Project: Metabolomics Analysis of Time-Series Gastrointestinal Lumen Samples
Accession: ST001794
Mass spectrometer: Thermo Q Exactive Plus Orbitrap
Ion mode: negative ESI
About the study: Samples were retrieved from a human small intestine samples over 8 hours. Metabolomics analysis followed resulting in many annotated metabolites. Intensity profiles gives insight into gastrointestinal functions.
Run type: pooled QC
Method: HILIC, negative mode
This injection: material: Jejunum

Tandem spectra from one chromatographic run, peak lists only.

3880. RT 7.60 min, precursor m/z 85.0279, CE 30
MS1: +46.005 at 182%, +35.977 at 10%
51.2895 (735), 54.5130 (762), 58.5882 (834), 81.4108 (822), 85.0275 (999)

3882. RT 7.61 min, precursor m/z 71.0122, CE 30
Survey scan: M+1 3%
50.3566 (53), 59.5208 (68), 59.6670 (58), 61.3220 (58), 62.0404 (69), 63.8080 (64), 71.0123 (999)

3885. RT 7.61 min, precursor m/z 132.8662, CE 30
71.0122 (81), 87.0070 (30), 132.8662 (999)

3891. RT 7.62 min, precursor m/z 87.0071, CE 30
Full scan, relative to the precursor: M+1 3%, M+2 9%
70.4852 (160), 87.0071 (999)

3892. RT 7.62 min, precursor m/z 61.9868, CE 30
61.9868 (999)

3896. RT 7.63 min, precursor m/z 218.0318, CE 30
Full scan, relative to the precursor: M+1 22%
59.0121 (999), 71.0122 (793), 72.0155 (732), 89.0229 (700), 158.9948 (679), 162.0040 (843)

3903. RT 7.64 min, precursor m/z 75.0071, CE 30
72.9915 (42), 75.0071 (999)

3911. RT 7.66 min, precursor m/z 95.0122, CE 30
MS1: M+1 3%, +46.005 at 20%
67.0172 (186), 71.5606 (144), 76.9683 (999), 81.7058 (183)

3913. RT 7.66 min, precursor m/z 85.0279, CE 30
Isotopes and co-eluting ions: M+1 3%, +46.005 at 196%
55.0173 (843), 57.0331 (999), 77.8162 (669)

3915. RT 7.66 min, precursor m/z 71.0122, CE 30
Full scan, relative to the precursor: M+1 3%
51.9337 (41), 52.2939 (49), 62.2886 (52), 71.0122 (999)

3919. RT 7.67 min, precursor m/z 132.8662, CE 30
71.0122 (119), 87.0071 (29), 89.0228 (45), 132.8661 (999)

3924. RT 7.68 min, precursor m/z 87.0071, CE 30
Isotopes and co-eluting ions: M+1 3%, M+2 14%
56.7312 (111), 64.0848 (108), 85.2195 (114), 87.0072 (999)

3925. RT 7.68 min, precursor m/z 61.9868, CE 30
61.9868 (999)

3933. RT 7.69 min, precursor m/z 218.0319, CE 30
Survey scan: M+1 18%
59.0123 (572), 61.8392 (493), 65.5199 (536), 88.7699 (524), 90.0266 (655), 181.2674 (589), 202.3578 (999)

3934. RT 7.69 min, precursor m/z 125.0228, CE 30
53.1343 (779), 62.3985 (802), 65.3970 (745), 65.6246 (815), 72.9407 (983), 75.6998 (950), 125.0222 (999)

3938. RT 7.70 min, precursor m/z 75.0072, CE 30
67.8057 (48), 75.0071 (999)

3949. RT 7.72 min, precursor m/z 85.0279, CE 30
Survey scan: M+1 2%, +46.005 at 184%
55.0173 (999), 57.0329 (895), 68.9550 (472)

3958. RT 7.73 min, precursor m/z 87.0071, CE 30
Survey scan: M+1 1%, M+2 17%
51.9555 (111), 59.2290 (123), 63.9193 (106), 70.1082 (153), 87.0074 (999)

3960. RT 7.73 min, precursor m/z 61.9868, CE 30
61.9868 (999)

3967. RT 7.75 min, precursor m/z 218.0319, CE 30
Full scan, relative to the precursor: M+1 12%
59.0021 (231), 60.0155 (215), 71.0123 (241), 198.8775 (999)

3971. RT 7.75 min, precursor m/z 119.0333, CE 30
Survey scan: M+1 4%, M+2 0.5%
58.9277 (58), 59.0121 (496), 71.0122 (999), 108.0587 (62)

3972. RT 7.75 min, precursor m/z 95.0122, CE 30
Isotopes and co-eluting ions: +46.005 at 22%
72.6221 (141), 76.9686 (999)

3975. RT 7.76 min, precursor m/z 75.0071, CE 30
69.8633 (28), 75.0071 (999)

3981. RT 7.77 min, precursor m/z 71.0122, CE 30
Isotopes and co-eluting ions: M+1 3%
51.1263 (50), 52.6576 (49), 53.0516 (54), 60.7683 (52), 71.0123 (999)

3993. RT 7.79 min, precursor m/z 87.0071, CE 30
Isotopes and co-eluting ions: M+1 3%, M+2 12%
57.3517 (217), 66.2352 (229), 70.2176 (212), 83.1844 (251), 87.0074 (999)

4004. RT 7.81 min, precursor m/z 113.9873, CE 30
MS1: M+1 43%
59.4509 (889), 63.0018 (937), 72.7958 (848), 102.4136 (999)

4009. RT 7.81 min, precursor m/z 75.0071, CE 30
52.6986 (35), 67.0583 (37), 72.9916 (39), 75.0072 (999)

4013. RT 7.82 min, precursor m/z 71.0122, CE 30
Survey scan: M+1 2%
66.1825 (253), 71.0123 (999)

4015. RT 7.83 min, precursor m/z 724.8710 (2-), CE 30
112.9839 (999), 180.9714 (220), 248.9295 (19), 248.9592 (591), 296.6354 (11), 316.9465 (464), 316.9874 (19), 384.9341 (183), 403.9734 (11), 452.9196 (102), 520.9061 (19)

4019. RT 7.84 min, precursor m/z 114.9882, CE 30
55.4362 (992), 55.5194 (863), 97.1617 (999)

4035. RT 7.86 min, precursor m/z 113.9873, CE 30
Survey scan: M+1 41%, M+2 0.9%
53.3516 (979), 92.0650 (999)

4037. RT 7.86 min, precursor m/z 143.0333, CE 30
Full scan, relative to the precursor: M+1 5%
71.0123 (999), 85.0280 (998), 87.0067 (384), 143.0354 (556)

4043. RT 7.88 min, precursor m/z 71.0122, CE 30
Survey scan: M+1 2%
69.9706 (447), 71.0120 (999)

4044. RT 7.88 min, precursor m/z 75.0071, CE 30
61.1687 (55), 72.7394 (52), 75.0071 (999)

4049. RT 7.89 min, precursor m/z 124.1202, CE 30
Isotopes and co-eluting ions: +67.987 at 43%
57.9207 (86), 79.9557 (124), 97.1016 (94), 124.1204 (999)

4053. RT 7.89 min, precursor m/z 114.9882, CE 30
53.1149 (758), 109.6341 (999)

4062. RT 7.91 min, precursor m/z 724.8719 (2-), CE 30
112.9840 (999), 180.9716 (199), 248.9299 (15), 248.9594 (569), 316.9467 (421), 384.9335 (153), 452.9208 (70), 520.9101 (19), 588.8972 (12), 1022.6434 (10)

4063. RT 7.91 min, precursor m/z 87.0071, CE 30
87.0073 (999)

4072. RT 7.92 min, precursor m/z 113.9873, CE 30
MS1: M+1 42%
69.9543 (825), 86.0313 (813), 107.6557 (999)

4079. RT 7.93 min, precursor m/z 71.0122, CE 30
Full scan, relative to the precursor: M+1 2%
51.2686 (139), 51.5830 (150), 66.4380 (173), 66.6078 (136), 71.0124 (999)

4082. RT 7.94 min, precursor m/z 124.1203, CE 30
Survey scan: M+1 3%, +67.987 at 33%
56.2621 (85), 77.6817 (77), 91.1236 (82), 124.1203 (999)

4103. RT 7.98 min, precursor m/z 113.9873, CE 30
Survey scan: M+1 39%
56.3595 (894), 109.8965 (999)

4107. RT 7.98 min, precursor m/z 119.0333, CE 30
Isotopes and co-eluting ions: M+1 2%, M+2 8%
59.0124 (999), 71.0125 (845), 75.1023 (173)

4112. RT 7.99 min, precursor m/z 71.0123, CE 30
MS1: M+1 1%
71.0123 (999), 71.3810 (399)

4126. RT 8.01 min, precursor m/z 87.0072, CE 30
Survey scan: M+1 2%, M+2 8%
59.3396 (266), 85.0984 (235), 87.0070 (999)

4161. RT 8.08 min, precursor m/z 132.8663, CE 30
54.9995 (26), 57.0329 (136), 71.0121 (49), 87.0436 (308), 132.8661 (999)

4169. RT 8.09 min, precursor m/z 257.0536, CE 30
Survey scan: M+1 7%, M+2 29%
72.0579 (177), 80.0200 (167), 117.0592 (180), 199.7855 (675), 257.0543 (999)

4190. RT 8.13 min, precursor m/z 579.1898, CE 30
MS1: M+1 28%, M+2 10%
97.0380 (34), 111.0621 (35), 125.0334 (105), 139.0498 (137), 142.0607 (137), 168.0768 (38), 169.0972 (65), 199.0819 (205), 226.1179 (55), 226.1553 (56), 248.1367 (40), 252.1344 (127), 281.0815 (39), 283.1749 (239), 295.1781 (37), 309.1551 (326), 352.1990 (56), 387.7055 (35), 395.2065 (41), 407.2025 (369), 409.2184 (999), 423.1810 (40), 439.2296 (284), 441.1902 (550), 469.2388 (183), 471.1992 (305), 501.2139 (75), 579.1898 (578)

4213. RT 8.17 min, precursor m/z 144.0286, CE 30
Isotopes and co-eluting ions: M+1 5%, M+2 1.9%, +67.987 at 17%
50.4485 (180), 53.6905 (175), 99.8325 (168), 100.0386 (260), 144.0287 (999)

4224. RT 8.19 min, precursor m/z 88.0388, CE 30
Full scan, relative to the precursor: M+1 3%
57.9289 (21), 88.0387 (999)

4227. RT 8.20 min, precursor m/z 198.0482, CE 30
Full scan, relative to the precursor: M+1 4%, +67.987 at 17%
88.0388 (999), 112.0501 (32), 130.0606 (260), 156.0271 (27)
